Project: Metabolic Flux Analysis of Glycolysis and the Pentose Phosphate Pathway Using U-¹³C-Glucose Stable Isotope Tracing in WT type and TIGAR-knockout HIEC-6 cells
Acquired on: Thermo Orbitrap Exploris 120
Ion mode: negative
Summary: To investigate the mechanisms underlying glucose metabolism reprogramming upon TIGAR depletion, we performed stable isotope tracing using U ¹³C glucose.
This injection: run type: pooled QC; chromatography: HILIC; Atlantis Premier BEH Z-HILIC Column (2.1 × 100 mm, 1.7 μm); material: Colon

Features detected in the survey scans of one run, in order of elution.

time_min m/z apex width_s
4.77 478.0770 3.2e5 2
4.77 258.1096 2.8e5 2
4.77 482.1366 2.2e5 2
4.78 114.9493 2.6e5 6
4.78 220.0702 2.2e5 4
4.78 379.1490 1.8e5 3
4.78 542.1580 5.1e5 3
4.78 624.1611 3.4e5 2
4.78 626.1143 2.3e5 5
4.78 558.2151 7.5e5 2
4.78 564.1397 1.8e5 2
4.79 192.9113 2.4e5 2
4.79 377.0855 2.2e5 2
4.79 404.1045 2.0e5 2
4.80 189.0129 2.8e5 3
4.82 172.9579 2.0e5 5
4.82 305.0231 1.0e6 15
4.82 387.0262 7.3e5 15
4.82 168.9894 5.7e5 3
4.82 154.9474 2.9e5 6
4.83 114.9341 5.2e5 10
4.83 118.9269 3.0e5 5
4.83 89.0244 4.1e5 4
4.83 99.9258 3.0e5 17
4.83 656.9967 2.8e5 14
4.83 236.9528 9.4e5 5
4.83 146.9660 4.2e5 4
4.84 117.9287 1.2e6 7
4.84 509.0218 1.8e5 15
4.84 253.0864 1.5e6 2
4.84 335.0895 8.4e5 2
4.84 209.0601 6.7e5 3
4.84 345.0155 2.0e5 15
4.84 242.1146 1.8e5 2
4.85 168.9893 5.8e5 2
4.85 338.0640 1.8e5 2
4.85 311.0451 1.8e5 2
4.86 176.8953 4.9e5 6
4.86 304.9791 2.9e5 32
4.86 172.9579 2.1e5 17
4.87 146.9660 4.0e5 4
4.88 89.0244 4.3e5 5
4.88 196.9027 3.3e5 15
4.88 118.9269 3.2e5 1
4.88 218.9422 2.1e5 15
4.88 142.0203 3.9e5 9
4.88 574.9936 2.9e5 14
4.89 143.9914 3.1e5 9
4.89 154.9474 2.7e5 1
4.89 196.9100 2.1e5 15
4.89 112.9856 1.9e5 43
4.90 236.9528 9.5e5 11
4.90 176.8953 4.8e5 4
4.90 469.0292 4.4e5 16
4.90 492.9905 2.2e5 15
4.90 168.9894 6.0e5 5
4.91 118.9269 2.9e5 9
4.91 117.9287 1.1e6 9
4.91 551.0324 3.5e5 15
4.91 410.9874 3.4e5 15
4.91 633.0353 2.3e5 15
4.92 154.9474 2.5e5 8
4.93 193.0652 2.2e5 1
4.93 481.9830 5.4e5 15
4.93 563.9857 1.9e5 15
4.94 116.9725 4.8e5 2
4.95 192.9114 6.6e5 10
4.95 99.9257 2.4e5 6
4.96 286.0603 5.7e5 2
4.96 135.8948 2.0e5 12
4.96 74.0247 2.0e5 13
4.97 116.9725 4.8e5 2
4.97 166.0179 2.3e5 2
4.97 191.9838 4.2e5 32
4.99 480.9851 3.8e5 15
5.00 176.8953 5.0e5 2
5.00 271.0009 3.6e5 44
5.00 98.9490 2.9e5 12
5.00 143.9914 2.8e5 6
5.00 562.9882 1.8e5 14
5.01 135.8948 2.5e5 1
5.01 168.9894 6.0e5 4
5.02 146.9660 3.5e5 4
5.03 195.0510 5.1e5 2
5.04 140.0118 1.1e6 1
5.04 555.1808 2.3e5 2
5.05 216.0989 2.9e5 3
5.05 400.0367 2.5e5 3
5.05 152.9958 9.6e5 2
5.05 195.0510 6.2e5 2
5.05 556.1648 4.0e5 3
5.05 103.0037 3.6e5 3
5.05 272.0074 2.8e5 2
5.05 697.0957 2.5e5 2
5.06 296.0517 1.7e6 3
5.06 533.0896 5.5e5 2
5.06 78.9590 5.2e5 2
5.06 615.0925 4.8e5 2
5.06 688.1243 4.7e5 2
5.06 378.0547 4.5e5 3
5.06 330.9874 3.0e5 3
5.06 770.1271 2.2e5 2
5.06 473.0684 1.7e5 2
5.06 314.9734 1.7e5 2
5.06 460.0579 4.4e5 3
5.06 759.2441 3.7e5 2
5.06 542.0609 3.4e5 3
5.06 236.0306 2.6e5 2
5.06 624.0638 1.8e5 4
5.06 168.9894 6.2e5 4
5.06 89.0244 4.3e5 8
5.06 284.9196 2.4e5 3
5.07 135.8948 2.6e5 4
5.07 266.9090 2.0e5 4
5.07 307.1147 1.8e5 2
5.07 625.2574 1.8e5 2
5.07 314.9302 2.2e5 6
5.09 154.9474 2.4e5 6
5.09 99.9257 2.3e5 9
5.09 117.9287 1.0e6 15
5.10 88.0404 2.0e5 5
5.11 116.9725 4.5e5 4
5.11 143.9914 2.8e5 4
5.12 168.9893 5.9e5 2
5.12 316.9789 1.8e5 14
5.12 135.8948 2.4e5 4
5.13 398.9819 2.1e5 14
5.13 134.0472 1.8e5 2
5.14 480.9851 3.7e5 13
5.14 399.9796 2.8e5 14
5.14 130.0874 2.3e5 17
5.15 118.9269 2.7e5 12
5.15 410.9874 2.4e5 12
5.16 146.9660 3.1e5 10
5.16 562.9882 1.9e5 13
5.16 154.9474 2.3e5 6
5.16 563.9856 1.8e5 13
5.17 168.9893 5.8e5 4
5.17 481.9830 5.2e5 13
5.18 143.9914 2.6e5 4
5.18 238.9688 1.9e5 37
5.20 236.9713 1.0e6 39
5.20 176.8953 5.9e5 8
5.20 191.9839 4.3e5 15
5.20 134.0472 2.0e5 4
5.20 98.9490 2.4e5 3
5.20 190.9860 1.9e5 35
5.21 192.9114 7.5e5 9
5.21 346.0558 3.9e5 3
5.21 196.9100 2.0e5 14
5.21 99.9257 2.0e5 4
5.21 176.8953 6.2e5 6
5.21 161.0455 4.1e5 1
5.22 306.0766 7.0e5 4
5.22 168.9894 5.6e5 4
5.22 196.9044 2.2e5 13
5.23 118.9269 2.3e5 2
5.23 192.9114 7.5e5 5
5.23 135.8948 2.8e5 6
5.24 664.1177 6.7e5 3
5.24 686.0995 2.1e5 3
5.24 161.0455 1.0e6 4
5.25 99.0451 2.6e5 4
5.25 177.9031 2.4e5 15
5.25 114.9341 4.4e5 5
5.25 143.9914 2.3e5 4
5.26 118.9269 2.4e5 4
5.26 154.9474 2.2e5 6
5.27 168.9893 5.9e5 2
5.28 172.9579 1.7e5 10
5.29 724.0764 2.7e5 2
5.29 806.0797 2.3e5 2
5.29 726.0423 1.8e5 2
5.30 684.0838 7.9e5 2
5.30 562.0358 7.1e5 2
5.30 644.0389 4.7e5 2
5.30 744.1051 4.5e5 2
5.30 134.0472 3.0e5 5
5.30 99.9257 3.5e5 3
5.30 332.0340 1.9e5 1
5.31 195.0510 1.4e6 2
5.31 250.0309 7.4e5 2
5.31 161.0456 5.7e5 4
5.31 231.0235 4.6e5 1
5.31 168.0278 1.7e6 2
5.31 115.9207 1.2e6 1
5.31 318.0766 5.7e5 4
5.31 866.0734 2.5e5 2
5.32 831.1371 1.3e6 2
5.32 853.1189 8.8e5 2
5.32 809.1554 4.4e5 2
5.32 86.9542 3.6e5 1
5.32 200.9864 3.6e5 1
5.32 1022.1532 2.9e5 2
5.32 133.0142 2.4e5 4
5.32 168.9894 6.5e5 7
5.32 228.9607 4.7e5 3
5.32 403.5556 4.2e5 3
5.32 228.9640 2.3e5 3
5.32 376.1012 2.3e5 4
5.32 85.0043 2.2e5 21
5.32 808.1185 2.1e5 2
5.32 298.1296 1.9e5 4
5.33 166.9603 9.5e5 3
5.33 303.0834 9.3e5 3
5.33 308.0988 8.2e5 2
5.33 375.0187 5.8e5 3
5.33 731.0532 4.1e5 3
5.33 360.0481 4.0e5 3
5.33 392.1310 2.3e5 2
5.33 85.0295 2.3e5 3
5.33 865.0746 2.0e5 2
5.33 195.0510 1.5e6 3
5.33 201.9813 1.4e6 2
5.33 261.9867 9.4e5 3
5.33 98.0247 8.5e5 3
5.33 84.9387 7.9e5 3
5.33 102.9320 6.6e5 3
5.33 353.0368 5.3e5 3
5.33 86.9543 5.3e5 2
5.33 323.9485 4.3e5 2
5.33 138.9493 4.0e5 3
5.33 129.0194 3.3e5 3
5.33 566.0358 3.1e5 3
5.33 140.9811 3.0e5 3
5.33 741.0789 2.5e5 3
5.33 225.9662 2.3e5 3
5.33 71.0138 2.3e5 4
5.33 121.9704 2.3e5 3
5.33 265.1479 2.2e5 2
5.33 353.0280 2.0e5 3
5.33 575.9693 1.9e5 3
5.33 188.0021 1.8e5 2
5.33 746.0039 1.8e5 3
5.34 215.9605 1.4e6 3
5.34 158.9391 1.3e6 5
5.34 243.9764 1.1e6 3
5.34 147.0429 7.2e5 2
5.34 732.0512 5.7e5 3
5.34 191.0197 4.3e5 3
5.34 134.0473 3.7e5 8
5.34 744.0065 2.8e5 2
5.34 156.9599 2.6e5 3
5.34 132.9235 2.6e5 2
5.34 331.0460 2.3e5 3
5.34 331.0083 2.2e5 2
5.34 165.0405 2.2e5 5
5.34 216.9607 2.1e5 3
5.34 266.0048 2.0e5 4
5.34 84.0455 2.0e5 2
5.34 936.0227 2.0e5 2
5.34 237.0914 1.8e5 3
5.34 371.0006 1.5e6 3
5.34 262.9846 1.2e6 3
5.34 540.0358 1.1e6 3
5.34 203.0866 1.0e6 3
5.34 541.0333 1.0e6 3
5.34 98.9392 9.2e5 3
5.34 201.0710 6.4e5 3
5.34 562.0178 6.2e5 3
5.34 225.9813 5.7e5 3
5.34 331.0549 4.6e5 2
5.34 163.9657 4.4e5 3
5.34 753.0348 3.9e5 3
5.34 137.9652 3.6e5 3
5.34 98.9491 3.4e5 11
5.34 209.9500 3.4e5 3
5.34 244.9740 3.4e5 3
5.34 216.0990 2.3e5 4
5.34 204.0514 2.0e5 2
5.34 552.9894 2.0e5 3
5.34 129.0324 2.0e5 2
5.34 103.9494 1.9e5 3
5.34 290.0881 1.9e5 2
5.34 239.0773 1.9e5 2
5.34 430.0017 1.9e5 2
5.34 332.8500 1.8e5 2
5.34 181.9763 1.7e6 3
5.34 528.0800 1.6e6 3
5.34 371.9983 1.4e6 3
5.34 246.9712 1.2e6 3
5.34 563.0152 7.6e5 3
5.34 200.0564 6.7e5 2
5.34 550.0620 6.6e5 4
5.34 89.0244 6.1e5 16
5.34 372.9633 5.8e5 2
5.34 719.0971 4.7e5 3
5.34 745.0048 3.4e5 3
5.34 754.0332 3.4e5 4
5.34 198.9578 3.3e5 2
5.34 263.9822 3.3e5 4
5.34 697.1149 2.5e5 3
5.34 228.9446 2.4e5 3
5.34 330.0766 2.4e5 2
5.34 765.9884 2.4e5 3
5.34 506.0981 2.2e5 2
5.34 457.0219 2.1e5 4
5.34 174.0771 2.1e5 2
5.34 357.0350 2.1e5 3
5.34 748.0246 1.9e5 2
5.34 196.8949 1.8e5 3
5.35 173.0092 1.0e6 2
5.35 111.0088 6.9e5 2
5.35 317.9923 4.9e5 2
5.35 544.0545 3.4e5 3
5.35 287.9867 2.8e5 4
5.35 522.0629 2.8e5 2
5.35 217.8539 2.2e5 6
5.35 766.9866 2.1e5 3
5.35 923.0682 2.0e5 3
5.35 154.9986 1.9e5 2
5.35 202.9815 1.9e5 3
5.35 935.0240 1.7e5 2
5.35 307.1148 4.2e5 3
5.35 218.9422 3.7e5 2
5.35 203.0561 2.9e5 2
5.36 310.0715 2.9e5 2
5.36 301.0654 1.1e6 2
5.36 88.0404 9.4e5 3
5.36 115.0037 4.0e5 4
5.36 253.9875 3.7e5 4
5.36 357.9828 2.7e5 2
5.36 335.0032 1.9e5 2
5.36 548.9999 1.8e5 2
5.37 135.8948 8.3e5 1
5.37 231.0235 5.4e5 2
5.37 132.9002 3.8e5 1
5.37 304.9791 3.1e5 12
5.37 130.0874 2.8e5 9
5.37 323.0474 2.6e5 3
5.37 345.0292 2.5e5 3
5.37 137.8919 2.3e5 3
5.37 191.9870 2.1e5 3
5.37 356.9849 1.8e5 3
5.37 250.0309 7.6e5 3
5.37 426.1618 3.5e5 3
5.38 248.9689 6.4e5 5
5.38 247.9706 4.4e5 10
5.38 316.8901 2.1e5 3
5.38 249.9665 1.9e5 5
5.39 225.0993 5.1e5 3
5.39 154.0622 4.2e5 4
5.39 332.0341 2.1e5 4
5.40 231.0623 4.4e5 2
5.40 236.0152 2.9e5 5
5.40 117.9287 1.1e6 4
5.40 261.0728 4.1e5 2
5.41 192.9114 9.6e5 3
5.41 236.9528 8.5e5 12
5.41 176.8953 7.3e5 4
5.41 154.9474 2.5e5 3
5.41 236.9713 8.2e5 5
5.42 196.9100 2.8e5 11
5.43 172.9579 1.8e5 10
5.43 168.9894 6.2e5 7
5.44 192.9114 9.4e5 5
5.44 177.9031 3.0e5 10
5.44 98.9491 2.5e5 8
5.44 257.0779 2.1e5 2
5.44 176.8953 6.8e5 2
5.44 116.9725 3.3e5 3
5.44 345.1415 2.6e5 3
5.44 154.9473 2.3e5 2
5.46 176.8953 6.9e5 2
5.46 334.1257 2.1e5 4
5.46 271.9985 1.9e5 19
5.46 146.9660 1.8e5 10
5.48 188.0565 8.7e5 2
5.48 128.0353 3.9e5 3
5.48 305.0231 3.4e5 9
5.48 118.9269 2.9e5 10
5.48 154.9474 2.4e5 6
5.48 114.9341 5.1e5 11
5.48 480.9850 2.2e5 9
5.48 270.0030 4.7e5 20
5.49 481.9832 2.9e5 9
5.49 223.0200 2.5e5 9
5.49 387.0262 2.4e5 10
5.49 143.9915 1.8e5 9
5.50 136.8917 7.7e5 2
5.50 88.0404 5.7e5 3
5.50 399.9796 2.1e5 9
5.50 317.9768 2.1e5 11
5.51 176.8953 6.9e5 4
5.51 278.0258 1.9e5 2
5.51 272.8832 1.4e6 13
5.51 236.9713 9.4e5 7
5.51 114.0197 5.3e5 2
5.51 130.0510 5.3e5 2
5.51 273.9661 2.0e5 2
5.51 156.0302 1.9e5 2
5.52 73.0295 8.4e5 1
5.52 273.8831 2.9e5 11
5.52 135.8948 2.8e5 2
5.53 323.1460 3.4e5 11
5.53 171.0063 2.0e5 1
5.54 168.9893 5.9e5 2
5.54 171.0064 3.6e5 2
5.54 216.9446 9.4e5 2
5.54 99.0088 6.6e5 2
